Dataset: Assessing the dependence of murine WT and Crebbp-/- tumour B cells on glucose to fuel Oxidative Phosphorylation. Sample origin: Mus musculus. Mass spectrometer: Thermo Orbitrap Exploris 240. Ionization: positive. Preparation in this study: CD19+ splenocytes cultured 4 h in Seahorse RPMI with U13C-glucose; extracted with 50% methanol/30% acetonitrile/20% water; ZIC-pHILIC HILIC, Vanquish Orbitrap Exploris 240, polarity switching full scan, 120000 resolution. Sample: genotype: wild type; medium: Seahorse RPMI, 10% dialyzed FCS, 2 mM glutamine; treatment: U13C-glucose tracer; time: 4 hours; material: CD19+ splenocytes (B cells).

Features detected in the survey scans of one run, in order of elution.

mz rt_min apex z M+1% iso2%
257.211 3.75 3.9e4 - - -
309.181 3.77 4.2e4 - - -
319.055 3.78 1.1e5 - - -
406.222 3.78 6.1e4 - - -
267.174 3.78 5.1e4 - - -
253.264 3.78 5.1e4 - - -
107.967 3.78 4.5e4 - - -
298.115 3.78 4.2e4 - - -
213.101 3.80 8.4e4 - - -
285.206 3.83 3.9e4 - - -
98.071 3.85 3.5e5 - - -
124.087 3.85 2.0e5 - - -
101.071 3.85 1.9e5 - - -
87.055 3.85 7.2e4 - - -
166.975 3.89 4.1e4 - - -
239.097 3.91 6.2e4 - - -
239.113 3.92 5.5e4 - - -
194.085 3.95 7.6e5 - - -
122.097 3.95 6.3e5 - - -
212.089 3.95 3.3e5 - - -
494.158 3.95 4.4e4 - - -
137.046 3.97 5.6e5 1 10 -
239.113 3.97 9.6e4 - - -
263.084 3.97 7.6e4 - - -
159.028 3.97 5.5e4 - - -
265.107 3.97 4.5e4 - - -
513.106 3.97 4.1e4 - - -
458.670 3.99 1.0e5 2 30 -
267.195 3.99 4.7e4 - - -
187.071 3.99 4.0e4 - - -
85.076 4.00 6.6e5 - - -
122.097 4.00 6.0e5 - - -
103.087 4.00 5.0e5 - - -
124.087 4.00 4.1e5 - - -
239.100 4.00 1.4e5 - - -
511.108 4.00 7.1e4 - - -
140.082 4.00 6.2e4 - - -
242.105 4.00 6.0e4 - - -
372.319 4.00 5.0e4 - - -
353.126 4.00 4.2e4 - - -
409.212 4.02 4.6e5 1 18 -
452.190 4.02 3.2e5 1 19 -
277.062 4.02 2.4e5 1 13 -
499.187 4.02 2.2e5 - - -
683.264 4.02 2.0e5 - - -
710.275 4.02 1.6e5 1 29 -
240.106 4.02 9.0e4 - - -
577.720 4.02 5.1e4 - - -
472.176 4.03 5.4e5 1 13 -
432.183 4.03 9.9e4 - - -
654.128 4.03 5.9e4 - - -
715.304 4.03 4.4e4 - - -
428.206 4.03 4.0e4 - - -
283.070 4.05 1.0e5 - - -
688.293 4.05 9.6e4 - - -
451.198 4.06 5.7e5 1 15 11
186.124 4.06 3.2e5 - - -
417.198 4.06 1.3e5 - - -
100.077 4.06 1.0e5 - - -
240.103 4.06 9.4e4 - - -
684.267 4.06 5.2e4 - - -
661.282 4.06 4.8e4 - - -
331.186 4.06 4.6e4 - - -
737.286 4.06 4.4e4 - - -
212.138 4.08 5.3e4 - - -
474.172 4.08 4.9e4 - - -
85.076 4.09 5.2e5 - - -
103.087 4.09 3.5e5 - - -
98.071 4.09 2.8e5 - - -
215.094 4.09 1.1e5 - - -
80.037 4.09 7.1e4 - - -
251.201 4.09 4.7e4 - - -
122.097 4.11 6.6e5 - - -
199.169 4.11 6.7e4 - - -
237.185 4.11 5.5e4 - - -
212.108 4.11 5.3e4 - - -
285.243 4.11 4.0e4 - - -
161.092 4.13 5.8e4 - - -
163.133 4.14 6.0e4 - - -
421.200 4.14 4.1e4 - - -
370.201 4.16 1.2e5 - - -
215.094 4.16 1.2e5 - - -
112.051 4.16 9.7e4 - - -
144.102 4.16 5.3e4 - - -
759.223 4.16 5.1e4 - - -
130.050 4.16 5.0e4 - - -
212.079 4.16 4.6e4 - - -
254.150 4.16 4.0e4 - - -
228.098 4.17 4.0e4 - - -
100.078 4.17 3.9e4 - - -
262.165 4.19 1.0e5 - - -
179.064 4.19 5.2e4 - - -
251.091 4.20 4.9e4 - - -
204.116 4.22 8.8e4 - - -
76.076 4.22 5.0e4 - - -
420.332 4.28 5.0e4 - - -
212.089 4.30 2.6e5 - - -
514.312 4.30 1.4e5 1 26 -
215.094 4.30 1.1e5 - - -
95.061 4.31 8.0e5 - - -
343.190 4.31 1.2e5 - - -
212.080 4.31 4.4e4 - - -
452.395 4.33 5.3e4 - - -
244.133 4.33 4.1e4 - - -
279.232 4.33 4.0e4 - - -
164.143 4.38 7.1e5 - - -
122.096 4.38 6.3e5 - - -
450.194 4.38 3.2e5 - - -
212.138 4.38 6.1e4 - - -
171.102 4.38 4.3e4 - - -
213.185 4.41 5.9e4 - - -
515.987 4.41 4.7e4 - - -
550.709 4.42 4.3e4 - - -
110.060 4.42 4.0e4 - - -
85.076 4.44 4.3e5 - - -
103.087 4.44 3.8e5 - - -
224.092 4.44 4.5e4 - - -
229.155 4.44 4.4e4 - - -
300.202 4.45 4.0e4 - - -
239.106 4.47 8.5e5 - - -
212.089 4.47 2.8e5 - - -
185.117 4.47 7.7e4 - - -
145.050 4.47 5.0e4 - - -
461.139 4.47 4.2e4 - - -
162.076 4.48 1.2e5 - - -
204.082 4.48 6.3e4 - - -
271.227 4.48 5.5e4 - - -
326.160 4.48 4.1e4 - - -
204.131 4.50 1.8e5 - - -
340.122 4.50 6.2e4 - - -
185.154 4.50 4.7e4 - - -
344.228 4.50 4.2e4 - - -
317.154 4.50 4.1e4 - - -
179.005 4.50 4.0e4 - - -
136.112 4.53 3.6e5 - - -
85.029 4.53 9.3e4 - - -
283.263 4.53 5.1e4 - - -
127.073 4.53 5.1e4 - - -
212.098 4.55 5.0e5 - - -
205.120 4.55 2.0e5 - - -
226.993 4.55 5.6e4 - - -
242.158 4.55 5.6e4 - - -
304.175 4.55 4.0e4 - - -
101.071 4.56 3.4e5 - - -
486.281 4.56 2.1e5 - - -
110.071 4.56 1.8e5 - - -
140.082 4.56 1.4e5 - - -
126.103 4.56 1.3e5 - - -
128.082 4.56 1.3e5 - - -
87.055 4.56 8.4e4 - - -
267.232 4.56 5.0e4 - - -
136.087 4.56 4.5e4 - - -
214.180 4.56 4.0e4 - - -
104.070 4.58 1.0e5 - - -
204.164 4.58 7.7e4 - - -
197.154 4.58 5.2e4 - - -
138.066 4.58 4.4e4 - - -
207.130 4.58 4.0e4 - - -
200.128 4.58 3.9e4 - - -
364.342 4.59 4.4e4 - - -
433.042 4.59 4.4e4 - - -
175.133 4.59 4.2e4 - - -
189.087 4.61 6.5e4 - - -
95.061 4.63 8.0e5 - - -
229.180 4.63 4.0e4 - - -
85.076 4.64 4.0e5 - - -
98.071 4.64 3.9e5 - - -
103.087 4.64 2.8e5 - - -
124.087 4.64 1.7e5 - - -
188.128 4.66 5.2e4 - - -
331.186 4.66 4.1e4 - - -
343.190 4.67 1.2e5 - - -
394.046 4.67 7.8e4 - - -
164.143 4.69 6.5e5 - - -
212.088 4.69 2.7e5 - - -
515.316 4.69 5.3e4 - - -
370.234 4.70 1.7e5 1 24 -
759.223 4.70 5.2e4 - - -
189.139 4.70 4.5e4 - - -
86.097 4.72 8.6e5 1 6 -
122.096 4.72 6.5e5 - - -
514.312 4.73 1.6e5 - - -
295.227 4.73 4.6e4 - - -
291.070 4.75 6.6e4 - - -
164.092 4.75 5.1e4 - - -
269.088 4.76 1.0e5 - - -
137.046 4.78 1.0e5 - - -
212.054 4.78 4.7e4 - - -
150.058 4.80 4.8e5 - - -
90.055 4.81 4.8e4 - - -
194.085 4.84 8.2e5 - - -
242.223 4.84 6.6e4 - - -
212.052 4.84 5.0e4 - - -
255.159 4.86 4.0e4 - - -
124.087 4.87 4.8e5 - - -
101.071 4.87 2.6e5 - - -
126.103 4.87 1.8e5 - - -
111.092 4.87 6.4e4 - - -
117.139 4.87 4.4e4 - - -
186.124 4.91 3.6e5 - - -
215.094 4.92 1.5e5 - - -
265.166 4.92 5.1e4 - - -
338.342 4.94 4.7e4 - - -
224.092 4.94 4.3e4 - - -
133.032 4.95 1.4e5 - - -
406.203 4.95 5.4e4 - - -
95.061 4.97 8.2e5 - - -
212.101 4.97 3.0e5 - - -
122.097 4.98 5.8e5 - - -
190.107 4.98 3.8e5 - - -
361.146 4.98 6.3e4 - - -
527.157 4.98 4.3e4 - - -
212.088 5.00 2.8e5 - - -
212.139 5.01 4.8e4 - - -
147.092 5.05 8.3e5 - - -
103.087 5.06 7.9e5 - - -
124.087 5.06 3.3e5 - - -
101.071 5.06 1.7e5 - - -
140.082 5.06 5.7e4 - - -
212.107 5.06 4.9e4 - - -
171.117 5.06 4.1e4 - - -
227.128 5.08 4.0e4 - - -
212.080 5.09 4.1e4 - - -
176.128 5.11 5.5e4 - - -
434.039 5.12 1.3e5 - - -
122.097 5.16 5.5e5 - - -
139.050 5.16 1.2e5 - - -
253.216 5.16 4.9e4 - - -
213.101 5.17 1.1e5 - - -
138.055 5.17 9.9e4 - - -
536.141 5.17 4.3e4 - - -
104.073 5.19 4.6e4 - - -
188.071 5.20 4.5e5 1 16 -
205.097 5.22 7.0e5 1 14 -
164.143 5.22 6.1e5 - - -
100.078 5.22 7.5e4 - - -
416.185 5.23 8.8e4 - - -
212.108 5.26 4.4e4 - - -
122.097 5.28 5.5e5 - - -
416.239 5.28 4.1e4 - - -
383.205 5.30 9.6e4 - - -
166.086 5.30 5.6e4 - - -
185.092 5.30 4.1e4 - - -
224.113 5.31 6.0e4 - - -
171.117 5.31 4.3e4 - - -
114.066 5.31 4.0e4 - - -
190.107 5.33 4.7e5 - - -
124.087 5.33 3.5e5 - - -
101.071 5.33 1.6e5 - - -
147.092 5.34 7.2e5 - - -
382.201 5.36 5.3e5 - - -
96.064 5.37 7.1e4 - - -
239.164 5.37 4.7e4 - - -
212.089 5.39 3.0e5 - - -
168.113 5.39 4.2e4 - - -
317.154 5.41 4.6e4 - - -
198.124 5.42 1.1e5 - - -
645.127 5.42 6.8e4 - - -
122.097 5.44 5.2e5 - - -
455.181 5.45 7.4e4 - - -
536.141 5.45 4.2e4 - - -
120.066 5.47 1.5e5 - - -
244.093 5.48 1.1e5 - - -
112.051 5.48 5.0e4 - - -
172.110 5.48 4.9e4 - - -
85.076 5.50 6.7e5 - - -
98.071 5.50 1.9e5 - - -
101.071 5.50 1.5e5 - - -
487.285 5.50 6.7e4 - - -
87.055 5.50 5.4e4 - - -
92.071 5.51 5.1e4 - - -
166.975 5.51 4.9e4 - - -
251.054 5.51 4.3e4 - - -
445.667 5.53 6.6e4 - - -
164.143 5.55 5.5e5 - - -
212.034 5.55 6.3e4 - - -
204.123 5.56 4.7e5 - - -
129.102 5.56 4.6e4 - - -
281.150 5.56 4.6e4 - - -
657.256 5.56 4.4e4 - - -
315.159 5.58 7.8e5 1 15 -
127.050 5.58 2.0e5 - - -
405.173 5.58 7.1e4 - - -
256.059 5.58 6.9e4 - - -
216.066 5.58 5.4e4 - - -
467.147 5.58 4.4e4 - - -
105.074 5.61 2.6e5 - - -
186.124 5.62 4.9e5 - - -
122.097 5.64 5.0e5 - - -
190.107 5.65 5.2e5 - - -
166.107 5.65 1.1e5 - - -
113.090 5.65 9.5e4 - - -
171.108 5.65 5.3e4 - - -
152.057 5.65 4.8e4 - - -
217.107 5.65 4.1e4 - - -
327.008 5.67 1.1e5 - - -
249.123 5.67 4.0e4 - - -
229.143 5.69 5.0e4 - - -
230.102 5.70 4.4e4 - - -
189.139 5.70 4.2e4 - - -
72.081 5.72 1.7e5 - - -
243.134 5.72 5.1e4 - - -
110.060 5.72 5.0e4 - - -
130.159 5.72 4.2e4 - - -
212.088 5.73 5.8e5 - - -
381.188 5.73 9.2e4 - - -
430.597 5.73 6.7e4 - - -
214.107 5.73 5.4e4 - - -
290.072 5.73 5.2e4 - - -
224.113 5.73 5.1e4 - - -
216.095 5.73 4.7e4 - - -
391.190 5.73 4.5e4 - - -
126.140 5.75 4.0e5 1 14 105
166.072 5.75 2.3e5 - - -
394.190 5.75 1.4e5 - - -
338.228 5.75 8.8e4 - - -
126.143 5.75 7.8e4 - - -
126.156 5.75 7.3e4 - - -
149.023 5.75 5.0e4 - - -
340.619 5.75 4.7e4 - - -
506.225 5.75 4.5e4 - - -
579.278 5.75 4.4e4 - - -
214.127 5.75 4.2e4 - - -
364.268 5.76 3.7e5 1 18 -
422.185 5.76 1.2e5 - - -
212.137 5.76 1.1e5 - - -
167.163 5.76 1.1e5 - - -
438.179 5.76 9.9e4 - - -
506.206 5.76 9.3e4 - - -
336.148 5.76 6.1e4 - - -
326.160 5.76 5.4e4 - - -
519.176 5.76 5.1e4 - - -
172.152 5.76 4.9e4 - - -
267.232 5.76 4.1e4 - - -
423.174 5.76 4.0e4 - - -
186.124 5.78 4.8e5 - - -
213.101 5.78 2.0e5 - - -
212.084 5.78 1.7e5 - - -
380.174 5.78 8.9e4 - - -
170.100 5.78 8.8e4 - - -
410.185 5.78 8.3e4 - - -
157.097 5.78 7.9e4 - - -
536.141 5.78 6.1e4 - - -
628.117 5.78 4.2e4 - - -
508.347 5.80 8.0e5 1 28 8
212.101 5.80 6.9e5 - - -
280.121 5.80 2.4e5 - - -
212.105 5.80 2.0e5 - - -
212.108 5.80 1.1e5 - - -
438.305 5.80 1.1e5 - - -
212.139 5.80 1.0e5 - - -
396.169 5.80 9.0e4 - - -
244.118 5.80 7.7e4 - - -
439.211 5.80 6.3e4 - - -
196.097 5.80 5.3e4 - - -
513.326 5.80 5.2e4 - - -
392.207 5.80 4.8e4 - - -
209.069 5.80 4.8e4 - - -
537.186 5.80 4.2e4 - - -
228.232 5.80 4.0e4 - - -
339.220 5.80 4.0e4 - - -
79.125 5.81 2.4e5 - - -
421.200 5.81 1.1e5 - - -
204.114 5.81 1.1e5 - - -
171.116 5.81 9.9e4 - - -
182.085 5.81 9.6e4 - - -
365.252 5.81 7.6e4 - - -
226.993 5.81 6.6e4 - - -
524.216 5.81 5.7e4 - - -
81.128 5.81 5.5e4 - - -
516.414 5.81 4.8e4 - - -
392.288 5.81 4.8e4 - - -
366.284 5.81 4.5e4 - - -
330.239 5.81 4.4e4 - - -
185.092 5.81 4.3e4 - - -
375.171 5.81 3.9e4 - - -
337.224 5.83 7.1e5 - - -
212.089 5.83 6.5e5 - - -
126.134 5.83 4.4e5 - - -
578.274 5.83 1.4e5 - - -
416.028 5.83 1.4e5 - - -
615.262 5.83 7.9e4 - - -
425.188 5.83 5.6e4 - - -
384.214 5.83 5.1e4 - - -
419.336 5.83 5.0e4 - - -
339.621 5.84 2.6e5 - - -
627.116 5.84 1.4e5 - - -
212.052 5.84 1.1e5 - - -
126.117 5.84 9.1e4 - - -
176.092 5.84 8.3e4 - - -
277.199 5.84 6.1e4 - - -
147.076 5.84 5.5e4 - - -
229.118 5.84 5.3e4 - - -
173.117 5.84 5.3e4 - - -
174.112 5.84 5.0e4 - - -
279.232 5.84 4.6e4 - - -
214.099 5.86 6.3e5 - - -
194.102 5.86 1.1e5 - - -
212.075 5.86 5.3e4 - - -
237.185 5.86 5.2e4 - - -
